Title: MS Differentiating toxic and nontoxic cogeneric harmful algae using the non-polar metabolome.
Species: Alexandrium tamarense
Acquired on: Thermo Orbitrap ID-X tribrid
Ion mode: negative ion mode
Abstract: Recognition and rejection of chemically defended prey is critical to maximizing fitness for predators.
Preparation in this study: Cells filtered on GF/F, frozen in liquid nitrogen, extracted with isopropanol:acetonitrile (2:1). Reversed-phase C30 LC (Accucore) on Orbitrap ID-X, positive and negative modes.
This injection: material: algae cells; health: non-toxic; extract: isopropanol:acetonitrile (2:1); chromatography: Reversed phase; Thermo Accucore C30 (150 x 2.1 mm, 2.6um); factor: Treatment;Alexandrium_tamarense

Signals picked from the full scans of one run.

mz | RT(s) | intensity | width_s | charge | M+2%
1051.709 | 397 | 1.1e5 | 4 | - | -
1175.745 | 397 | 5.1e5 | 3 | 1 | 31
1052.492 | 397 | 2.2e5 | 3 | 1 | 38
930.705 | 397 | 1.9e5 | 3 | 1 | -
159.975 | 397 | 1.8e5 | 3 | - | -
1025.697 | 397 | 1.7e5 | 3 | - | -
1240.919 | 397 | 1.3e5 | 3 | 1 | -
1021.592 | 397 | 1.1e5 | 3 | 1 | -
765.483 | 397 | 8.8e4 | 8 | - | -
1053.618 | 398 | 4.2e5 | 3 | 1 | -
983.540 | 398 | 3.0e5 | 4 | 1 | 42
1023.715 | 398 | 2.8e5 | 3 | 1 | -
969.524 | 398 | 2.4e5 | 5 | 1 | 35
1169.919 | 398 | 2.3e5 | 3 | 1 | -
953.529 | 398 | 1.8e5 | 4 | 1 | -
737.594 | 398 | 1.8e5 | 8 | - | -
168.836 | 398 | 1.3e5 | 3 | - | -
1085.644 | 398 | 1.2e5 | 3 | 1 | -
1483.943 | 398 | 1.1e5 | 7 | 1 | 76
399.009 | 398 | 9.8e4 | 7 | - | -
713.557 | 398 | 9.7e4 | 2 | - | -
172.830 | 398 | 9.5e4 | 4 | - | -
1149.762 | 399 | 5.0e5 | 3 | 1 | -
1372.763 | 399 | 4.5e5 | 3 | 1 | 29
1202.651 | 399 | 3.7e5 | 3 | 1 | 38
1437.887 | 399 | 1.8e5 | 4 | 1 | -
170.833 | 399 | 1.7e5 | 3 | - | -
1005.597 | 399 | 1.5e5 | 3 | 1 | -
1604.903 | 399 | 1.2e5 | 2 | 1 | -
231.932 | 399 | 1.2e5 | 6 | - | -
1451.901 | 399 | 1.1e5 | 3 | 1 | -
879.492 | 399 | 9.9e4 | 2 | - | -
1037.623 | 399 | 9.2e4 | 2 | - | -
674.886 | 399 | 2.3e5 | 4 | 2 | -
825.662 | 399 | 2.2e5 | 5 | 1 | -
1281.832 | 399 | 1.7e5 | 4 | 1 | -
1211.689 | 399 | 1.2e5 | 4 | - | -
704.583 | 399 | 9.4e4 | 3 | - | -
367.003 | 399 | 9.3e4 | 11 | - | -
844.595 | 400 | 1.8e5 | 9 | - | -
999.694 | 400 | 1.4e5 | 8 | 1 | -
1079.714 | 401 | 4.3e5 | 4 | 1 | -
195.811 | 401 | 1.9e5 | 3 | - | -
463.023 | 401 | 1.2e5 | 6 | - | -
1049.731 | 401 | 2.1e5 | 3 | 1 | -
1409.895 | 401 | 1.5e5 | 3 | - | -
1469.368 | 402 | 4.7e5 | 3 | 1 | -
975.682 | 402 | 3.2e5 | 3 | 1 | -
1335.878 | 402 | 2.3e5 | 3 | - | -
799.646 | 402 | 1.6e5 | 3 | - | -
1039.746 | 402 | 1.3e5 | 2 | - | -
495.029 | 402 | 9.8e4 | 3 | - | -
481.013 | 402 | 9.3e4 | 13 | - | -
1987.434 | 402 | 3.1e5 | 2 | 1 | 82
950.723 | 402 | 1.0e5 | 3 | - | -
973.736 | 403 | 1.1e5 | 4 | - | -
946.692 | 404 | 4.7e5 | 4 | 1 | 37
1182.826 | 404 | 2.6e5 | 4 | 1 | 41
1936.431 | 404 | 1.1e5 | 3 | 1 | 90
897.688 | 404 | 8.8e4 | 3 | - | -
705.576 | 404 | 5.5e5 | 3 | 1 | 12
813.480 | 404 | 1.7e5 | 4 | - | -
975.533 | 404 | 1.3e5 | 5 | - | -
811.464 | 404 | 1.1e5 | 4 | - | -
1045.805 | 405 | 3.4e5 | 4 | 1 | 22
627.560 | 405 | 1.1e5 | 3 | - | -
1021.736 | 405 | 1.0e5 | 3 | 1 | -
1003.713 | 405 | 3.8e5 | 3 | 1 | 20
856.689 | 405 | 2.7e5 | 4 | 1 | -
1029.537 | 405 | 2.5e5 | 3 | 1 | 34
801.662 | 405 | 1.6e5 | 3 | 1 | -
903.636 | 405 | 1.6e5 | 4 | 1 | -
1409.895 | 406 | 4.1e5 | 4 | 1 | 46
720.372 | 406 | 1.8e5 | 3 | 1 | -
1092.695 | 406 | 1.1e5 | 5 | 1 | -
1987.470 | 406 | 9.0e4 | 2 | 1 | -
1143.734 | 406 | 2.0e5 | 3 | 1 | -
861.683 | 406 | 1.0e5 | 3 | - | -
1101.759 | 407 | 2.7e5 | 5 | 1 | 42
1359.878 | 407 | 2.2e5 | 3 | 1 | 30
1543.386 | 407 | 3.7e5 | 3 | 1 | -
1227.809 | 407 | 1.8e5 | 4 | 1 | -
1059.820 | 408 | 2.9e5 | 4 | 1 | -
959.740 | 408 | 1.8e5 | 3 | - | -
1161.739 | 409 | 1.7e5 | 4 | 1 | -
1011.571 | 410 | 2.8e5 | 4 | 1 | -
803.677 | 410 | 2.5e5 | 3 | 1 | -
1157.752 | 410 | 1.7e5 | 3 | 1 | 32
925.570 | 410 | 1.6e5 | 3 | 1 | -
955.740 | 410 | 1.2e5 | 3 | - | -
467.448 | 410 | 9.7e4 | 4 | - | -
1020.608 | 410 | 3.7e5 | 2 | 1 | -
1093.718 | 410 | 3.3e5 | 3 | 1 | 27
1056.773 | 410 | 1.7e5 | 3 | 1 | -
1723.305 | 410 | 1.6e5 | 2 | - | -
977.709 | 410 | 1.5e5 | 6 | 1 | -
173.436 | 410 | 1.3e5 | 17 | - | -
509.495 | 410 | 9.7e4 | 22 | - | -
537.527 | 410 | 9.4e4 | 4 | - | -
293.176 | 411 | 3.8e5 | 33 | 1 | -
231.932 | 411 | 2.1e5 | 6 | - | -
495.479 | 411 | 1.2e5 | 4 | - | -
1349.826 | 411 | 1.1e5 | 2 | 1 | -
1183.768 | 411 | 2.4e5 | 3 | 1 | -
481.463 | 411 | 1.3e5 | 9 | 1 | -
513.020 | 411 | 1.0e5 | 8 | - | -
1119.734 | 411 | 9.8e4 | 3 | 1 | -
607.578 | 412 | 4.7e5 | 4 | 1 | -
1617.404 | 412 | 3.2e5 | 3 | 1 | -
917.652 | 412 | 1.1e5 | 3 | 1 | -
926.723 | 412 | 9.8e4 | 3 | 1 | -
1027.725 | 412 | 2.2e5 | 6 | - | -
1171.733 | 412 | 9.5e4 | 3 | 1 | -
1129.760 | 413 | 2.0e5 | 4 | 1 | 33
1222.858 | 413 | 1.4e5 | 4 | 1 | -
952.738 | 413 | 1.2e5 | 4 | 1 | -
1130.786 | 413 | 8.9e4 | 3 | - | -
1006.758 | 414 | 1.5e5 | 7 | 1 | -
1029.730 | 414 | 1.1e5 | 5 | - | -
1089.482 | 414 | 2.2e5 | 4 | 1 | 101
1106.789 | 414 | 2.0e5 | 4 | 1 | -
978.754 | 414 | 1.1e5 | 4 | 1 | -
754.657 | 414 | 9.0e4 | 3 | - | -
1210.857 | 415 | 3.9e5 | 3 | 1 | 32
853.693 | 415 | 3.4e5 | 5 | 1 | 22
728.641 | 415 | 1.9e5 | 4 | 1 | -
405.071 | 415 | 1.3e5 | 35 | - | -
1313.850 | 415 | 9.3e4 | 2 | 1 | -
1692.425 | 416 | 2.5e5 | 4 | 1 | 106
159.975 | 416 | 1.4e5 | 3 | - | -
1417.933 | 416 | 1.3e5 | 5 | 1 | 73
1205.825 | 416 | 1.3e5 | 3 | 1 | -
1073.836 | 416 | 3.7e5 | 4 | 1 | 20
1222.909 | 416 | 1.9e5 | 3 | 1 | 43
1012.574 | 416 | 1.5e5 | 5 | - | -
1691.424 | 416 | 1.5e5 | 3 | - | -
1304.860 | 416 | 1.2e5 | 2 | 1 | -
869.559 | 416 | 1.1e5 | 3 | 1 | -
315.007 | 416 | 1.0e5 | 16 | - | -
248.961 | 419 | 2.1e5 | 6 | - | -
593.082 | 419 | 1.1e5 | 8 | - | -
1262.941 | 420 | 9.0e4 | 3 | 1 | -
1087.852 | 420 | 2.9e5 | 4 | 1 | 26
1765.444 | 420 | 1.6e5 | 3 | 1 | -
1135.768 | 420 | 1.3e5 | 4 | 1 | -
1036.784 | 420 | 9.7e4 | 3 | 1 | -
768.446 | 421 | 2.2e5 | 2 | 2 | -
1134.794 | 421 | 1.9e5 | 3 | 1 | -
1040.791 | 421 | 1.7e5 | 3 | 1 | -
944.736 | 421 | 1.0e5 | 3 | 1 | -
1315.865 | 421 | 1.3e5 | 3 | 1 | -
1121.750 | 422 | 5.2e5 | 3 | 1 | 28
665.620 | 422 | 2.2e5 | 4 | 1 | -
748.403 | 422 | 1.6e5 | 4 | - | -
712.646 | 422 | 1.0e5 | 3 | - | -
523.511 | 422 | 9.1e4 | 12 | - | -
945.683 | 422 | 2.5e5 | 3 | 1 | -
1147.765 | 423 | 2.9e5 | 4 | 1 | 37
1105.793 | 424 | 1.6e5 | 4 | 1 | 26
1085.752 | 424 | 1.3e5 | 4 | 1 | -
1273.812 | 425 | 2.9e5 | 4 | 1 | 40
1054.807 | 425 | 2.3e5 | 4 | 1 | 28
1231.840 | 425 | 1.5e5 | 4 | 1 | 60
1839.461 | 425 | 1.2e5 | 3 | 1 | -
1031.744 | 425 | 1.0e5 | 4 | 1 | -
1148.810 | 425 | 1.9e5 | 3 | 1 | 25
831.636 | 426 | 5.3e5 | 4 | 1 | 18
1596.119 | 426 | 2.2e5 | 3 | 1 | 63
958.751 | 426 | 1.7e5 | 4 | 1 | -
713.574 | 427 | 5.2e5 | 3 | 1 | 16
1102.776 | 427 | 9.0e4 | 2 | - | -
609.594 | 427 | 4.5e5 | 3 | 1 | -
712.578 | 427 | 1.6e5 | 3 | - | -
781.562 | 427 | 1.5e5 | 2 | - | -
933.756 | 427 | 1.3e5 | 4 | 1 | -
521.138 | 427 | 1.1e5 | 12 | - | -
479.091 | 428 | 1.1e5 | 16 | - | -
401.005 | 429 | 9.7e4 | 4 | - | -
1913.480 | 429 | 9.0e4 | 3 | 1 | -
1060.768 | 430 | 1.4e5 | 4 | 1 | 27
1037.780 | 430 | 1.1e5 | 4 | 1 | -
593.082 | 431 | 1.1e5 | 20 | - | -
922.402 | 433 | 5.1e5 | 3 | 1 | 8
158.975 | 433 | 4.1e5 | 4 | - | -
1988.500 | 434 | 1.3e5 | 3 | 1 | 90
1068.822 | 434 | 1.2e5 | 7 | 1 | -
1457.944 | 434 | 1.0e5 | 4 | 1 | 54
1487.882 | 434 | 1.3e5 | 4 | 1 | -
732.446 | 435 | 2.0e5 | 3 | 2 | -
958.751 | 435 | 1.5e5 | 3 | 1 | -
1082.838 | 437 | 1.1e5 | 4 | 1 | -
1113.784 | 437 | 1.2e5 | 4 | 1 | -
611.033 | 437 | 9.1e4 | 24 | - | -
1433.944 | 438 | 1.6e5 | 3 | 1 | -
1139.799 | 439 | 9.7e4 | 4 | 1 | -
1383.927 | 440 | 4.7e5 | 4 | 1 | 40
1265.846 | 440 | 1.0e5 | 4 | 1 | -
1062.820 | 441 | 4.0e5 | 4 | 1 | 29
1080.822 | 441 | 1.3e5 | 3 | 1 | -
1371.055 | 441 | 1.2e5 | 5 | 1 | 58
384.935 | 442 | 1.3e5 | 6 | - | -
519.027 | 442 | 1.3e5 | 27 | - | -
248.961 | 443 | 4.4e5 | 19 | - | -
316.948 | 443 | 1.6e5 | 9 | - | -
447.028 | 443 | 1.0e5 | 9 | - | -
452.923 | 443 | 8.9e4 | 3 | - | -
1435.959 | 444 | 1.4e5 | 3 | 1 | 45
1407.961 | 445 | 1.1e5 | 4 | 1 | 51
180.973 | 445 | 1.1e5 | 21 | - | -
967.704 | 446 | 9.1e4 | 3 | 1 | -
1569.980 | 447 | 1.9e5 | 6 | 1 | 61
231.932 | 447 | 1.1e5 | 6 | - | -
1588.085 | 449 | 1.2e5 | 4 | 1 | 51
1453.932 | 449 | 4.5e5 | 4 | 1 | 48
1411.960 | 450 | 2.9e5 | 3 | 1 | 44
1521.919 | 450 | 1.1e5 | 4 | 1 | 46
1635.167 | 451 | 9.2e4 | 3 | 1 | 76
950.433 | 452 | 1.7e5 | 4 | 1 | -
1488.054 | 452 | 8.8e4 | 4 | 1 | 40
1514.069 | 453 | 1.2e5 | 4 | 1 | 65
368.999 | 453 | 9.6e4 | 65 | - | -
1465.970 | 456 | 2.1e5 | 365 | - | -
1385.977 | 456 | 9.4e4 | 3 | 1 | 52
1571.080 | 458 | 1.2e5 | 4 | 1 | 83
384.935 | 460 | 1.1e5 | 10 | - | -
1616.116 | 462 | 2.5e5 | 4 | 1 | 54
218.989 | 462 | 1.0e5 | 59 | - | -
1207.754 | 462 | 9.1e4 | 4 | 1 | -
1413.975 | 463 | 2.2e5 | 4 | 1 | 54
1695.041 | 463 | 2.2e5 | 4 | 1 | 86
995.735 | 465 | 2.2e5 | 4 | 1 | 33
257.052 | 465 | 1.6e5 | 6 | - | -
1516.085 | 467 | 1.5e5 | 4 | 1 | 39
1448.004 | 468 | 1.2e5 | 4 | 1 | 37
1621.023 | 468 | 2.8e5 | 4 | 1 | 86
1542.100 | 468 | 2.2e5 | 4 | 1 | 55
1595.008 | 468 | 1.4e5 | 6 | 1 | 94
384.935 | 471 | 2.1e5 | 5 | - | -
452.923 | 471 | 1.7e5 | 4 | - | -
1601.126 | 471 | 1.0e5 | 6 | 1 | -
284.997 | 471 | 9.6e4 | 7 | - | -
1630.153 | 471 | 1.6e5 | 3 | 1 | 43
561.036 | 471 | 9.5e4 | 9 | - | -
593.082 | 472 | 1.2e5 | 7 | - | -
401.005 | 472 | 9.1e4 | 11 | - | -
978.464 | 472 | 9.0e4 | 3 | - | -
1703.074 | 473 | 1.5e5 | 4 | 1 | 92
257.052 | 474 | 1.7e5 | 7 | - | -
895.704 | 475 | 9.1e4 | 3 | - | -
174.956 | 476 | 1.2e5 | 52 | - | -
1644.169 | 476 | 1.7e5 | 4 | 1 | 60
747.609 | 477 | 3.0e5 | 3 | 1 | -
351.008 | 477 | 8.8e4 | 9 | - | -
1687.080 | 481 | 2.4e5 | 4 | 1 | 82
341.145 | 482 | 1.8e5 | 20 | - | -
452.923 | 487 | 3.0e5 | 14 | - | -
351.008 | 488 | 9.8e4 | 11 | - | -
332.998 | 489 | 1.2e5 | 241 | - | -
358.994 | 489 | 1.4e5 | 152 | - | -
397.889 | 489 | 1.1e5 | 47 | - | -
487.020 | 490 | 1.7e5 | 166 | - | -
384.935 | 492 | 3.3e5 | 14 | - | -
520.911 | 492 | 1.4e5 | 4 | - | -
158.975 | 493 | 1.6e5 | 17 | - | -
180.973 | 496 | 3.3e5 | 8 | - | -
363.024 | 496 | 9.2e4 | 7 | - | -
345.104 | 496 | 3.8e5 | 7 | 1 | -
257.052 | 496 | 2.3e5 | 6 | - | -
405.071 | 496 | 1.3e5 | 7 | - | -
479.091 | 497 | 1.8e5 | 6 | - | -
387.026 | 497 | 1.3e5 | 122 | - | -
419.032 | 498 | 1.3e5 | 141 | - | -
305.023 | 498 | 8.9e4 | 30 | - | -
226.995 | 498 | 1.1e5 | 15 | - | -
350.988 | 502 | 1.0e5 | 208 | - | -
588.897 | 503 | 2.1e5 | 7 | - | -
391.001 | 504 | 1.7e5 | 160 | - | -
510.883 | 504 | 1.3e5 | 6 | - | -
656.885 | 504 | 1.1e5 | 6 | - | -
520.911 | 504 | 3.5e5 | 7 | - | -
158.975 | 504 | 2.4e5 | 7 | - | -
578.868 | 504 | 9.4e4 | 6 | - | -
401.005 | 504 | 9.3e4 | 6 | - | -
533.043 | 505 | 1.1e5 | 53 | - | -
323.013 | 505 | 1.4e5 | 156 | - | -
469.030 | 505 | 1.4e5 | 160 | - | -
442.894 | 505 | 1.4e5 | 7 | - | -
244.986 | 505 | 9.4e4 | 52 | - | -
300.992 | 506 | 1.2e5 | 201 | - | -
241.011 | 508 | 1.0e5 | 44 | - | -
218.989 | 509 | 9.1e4 | 15 | - | -
408.992 | 510 | 1.1e5 | 15 | - | -
401.005 | 514 | 8.9e4 | 11 | - | -
1624.131 | 515 | 1.2e5 | 5 | 1 | 79
226.995 | 519 | 1.1e5 | 18 | - | -
376.985 | 520 | 9.4e4 | 56 | - | -
501.036 | 521 | 1.3e5 | 149 | - | -
565.011 | 522 | 8.8e4 | 40 | - | -
1034.527 | 523 | 1.4e5 | 4 | 1 | -
368.999 | 524 | 1.1e5 | 29 | - | -
218.989 | 524 | 1.0e5 | 7 | - | -
697.048 | 524 | 8.9e4 | 11 | - | -
451.039 | 524 | 1.1e5 | 112 | - | -
510.882 | 525 | 1.5e5 | 20 | - | -
844.595 | 526 | 1.4e5 | 3 | - | -
588.897 | 527 | 2.9e5 | 18 | - | -
578.868 | 529 | 1.3e5 | 10 | - | -
656.885 | 529 | 1.3e5 | 11 | - | -
401.005 | 530 | 9.5e4 | 15 | - | -
306.919 | 531 | 1.3e5 | 63 | - | -
1337.869 | 533 | 1.2e5 | 5 | 1 | 56
479.091 | 533 | 1.2e5 | 7 | - | -
440.998 | 533 | 1.0e5 | 148 | - | -
351.008 | 535 | 1.0e5 | 2 | - | -
316.948 | 535 | 4.8e5 | 62 | 1 | -
455.014 | 537 | 1.8e5 | 150 | - | -
384.935 | 537 | 5.0e5 | 60 | - | -
374.906 | 537 | 1.5e5 | 28 | - | -
442.894 | 538 | 2.0e5 | 25 | - | -
656.885 | 539 | 1.6e5 | 20 | - | -
520.911 | 539 | 4.0e5 | 23 | - | -
714.844 | 539 | 9.4e4 | 18 | - | -
588.897 | 541 | 3.6e5 | 21 | - | -
578.868 | 541 | 1.7e5 | 22 | - | -
467.014 | 541 | 1.3e5 | 61 | - | -
204.989 | 542 | 1.3e5 | 139 | - | -
276.992 | 542 | 1.2e5 | 89 | - | -
569.022 | 543 | 1.1e5 | 157 | - | -
724.873 | 544 | 1.2e5 | 17 | - | -
601.029 | 544 | 1.2e5 | 158 | - | -
646.856 | 544 | 1.1e5 | 21 | - | -
403.001 | 544 | 9.6e4 | 16 | - | -
483.009 | 545 | 1.2e5 | 96 | - | -
341.004 | 546 | 1.8e5 | 157 | - | -
510.882 | 547 | 2.0e5 | 23 | - | -
248.996 | 547 | 9.0e4 | 128 | - | -
351.008 | 547 | 9.6e4 | 14 | - | -
597.017 | 548 | 9.6e4 | 28 | - | -
551.034 | 549 | 1.1e5 | 48 | - | -
368.999 | 549 | 9.4e4 | 56 | - | -
661.030 | 551 | 9.6e4 | 127 | - | -
247.000 | 551 | 9.2e4 | 55 | - | -
238.932 | 556 | 9.4e4 | 62 | - | -
351.008 | 560 | 1.0e5 | 6 | - | -
218.989 | 563 | 1.1e5 | 44 | - | -
473.005 | 563 | 1.4e5 | 100 | - | -
353.004 | 563 | 1.0e5 | 21 | - | -
435.007 | 564 | 1.3e5 | 49 | - | -
633.036 | 564 | 1.0e5 | 120 | - | -
401.005 | 564 | 9.6e4 | 39 | - | -
355.019 | 565 | 1.7e5 | 151 | - | -
547.022 | 565 | 1.1e5 | 44 | - | -
326.988 | 565 | 1.0e5 | 82 | - | -
555.007 | 565 | 9.4e4 | 82 | - | -
291.008 | 566 | 1.6e5 | 130 | - | -
192.989 | 566 | 1.5e5 | 127 | - | -
351.008 | 566 | 1.1e5 | 3 | - | -
551.037 | 566 | 9.6e4 | 15 | - | -
499.021 | 566 | 9.1e4 | 69 | - | -
220.984 | 566 | 8.8e4 | 28 | - | -
515.016 | 566 | 9.3e4 | 139 | - | -
373.010 | 568 | 2.2e5 | 156 | - | -
579.027 | 568 | 9.7e4 | 142 | - | -
405.017 | 569 | 1.9e5 | 120 | - | -
465.018 | 569 | 1.1e5 | 57 | - | -
236.996 | 569 | 1.0e5 | 17 | - | -
418.996 | 569 | 9.9e4 | 143 | - | -
497.025 | 569 | 9.3e4 | 51 | - | -
583.038 | 570 | 1.2e5 | 139 | - | -
226.995 | 570 | 1.1e5 | 65 | - | -
433.012 | 570 | 1.1e5 | 89 | - | -
449.023 | 570 | 9.0e4 | 155 | - | -
383.014 | 571 | 9.3e4 | 20 | - | -
351.008 | 571 | 9.4e4 | 6 | - | -
565.047 | 574 | 1.0e5 | 134 | - | -
259.002 | 576 | 1.6e5 | 128 | - | -
619.020 | 576 | 9.8e4 | 157 | - | -
423.007 | 577 | 1.6e5 | 163 | - | -
587.013 | 578 | 9.8e4 | 36 | - | -
665.042 | 578 | 9.1e4 | 29 | - | -
711.027 | 578 | 8.9e4 | 66 | - | -
308.998 | 578 | 1.6e5 | 157 | - | -
447.028 | 578 | 9.2e4 | 34 | - | -
551.037 | 579 | 1.1e5 | 16 | 1 | -
451.002 | 579 | 9.6e4 | 102 | - | -
593.082 | 581 | 1.9e5 | 26 | - | -
505.011 | 581 | 1.4e5 | 149 | - | -
537.018 | 581 | 1.3e5 | 85 | - | -
283.001 | 581 | 1.1e5 | 144 | - | -
351.008 | 582 | 1.1e5 | 11 | - | -
370.994 | 584 | 9.0e4 | 37 | - | -
417.017 | 586 | 1.1e5 | 86 | - | -
523.002 | 588 | 9.8e4 | 23 | - | -
615.045 | 588 | 8.9e4 | 76 | - | -
651.026 | 589 | 9.2e4 | 65 | - | -
242.987 | 591 | 1.0e5 | 161 | - | -
268.986 | 594 | 1.2e5 | 105 | - | -
1765.951 | 601 | 1.2e5 | 27 | - | -
647.052 | 602 | 9.2e4 | 62 | - | -
611.033 | 603 | 9.9e4 | 24 | - | -
